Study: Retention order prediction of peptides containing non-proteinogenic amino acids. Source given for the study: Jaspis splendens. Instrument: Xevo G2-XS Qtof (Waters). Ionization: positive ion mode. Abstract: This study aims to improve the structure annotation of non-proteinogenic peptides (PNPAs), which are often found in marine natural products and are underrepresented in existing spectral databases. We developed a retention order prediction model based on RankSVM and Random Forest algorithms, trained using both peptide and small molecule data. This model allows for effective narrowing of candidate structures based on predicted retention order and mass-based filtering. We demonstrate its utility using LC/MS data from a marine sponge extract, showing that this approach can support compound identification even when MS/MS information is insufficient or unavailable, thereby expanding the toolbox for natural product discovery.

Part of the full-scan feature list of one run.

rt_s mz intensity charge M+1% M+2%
657 149.935 3.7e2 - - -
657 284.270 3.4e2 - - -
657 101.079 5.0e2 - - -
657 102.090 6.6e2 - - -
657 149.931 6.2e2 - - -
657 667.649 5.1e2 - - -
657 89.507 5.3e2 - - -
657 824.770 2.8e2 - - -
657 536.152 2.6e2 - - -
657 171.147 3.3e2 - - -
657 639.169 3.2e2 - - -
658 551.495 5.0e2 - - -
658 329.158 2.7e2 - - -
658 111.019 6.1e2 - - -
658 149.024 3.7e2 - - -
658 88.075 2.7e2 - - -
658 377.324 3.6e2 - - -
658 116.113 2.9e2 - - -
658 171.152 2.8e2 - - -
658 136.022 4.2e2 - - -
658 667.639 3.4e2 - - -
658 715.197 4.0e2 - - -
658 666.630 3.8e2 - - -
658 99.515 2.7e2 - - -
658 638.618 2.8e2 - - -
659 116.109 3.5e2 - - -
659 403.230 3.0e2 - - -
659 824.776 2.6e2 - - -
659 101.081 4.6e2 - - -
659 536.162 3.5e2 - - -
659 281.244 3.8e2 - - -
659 116.105 4.3e2 - - -
660 60.047 3.1e2 - - -
660 455.355 2.6e2 - - -
660 638.610 2.6e2 - - -
660 666.654 3.5e2 - - -
660 281.249 4.5e2 - - -
660 328.158 2.6e2 - - -
660 147.931 5.4e2 - - -
660 88.074 4.4e2 - - -
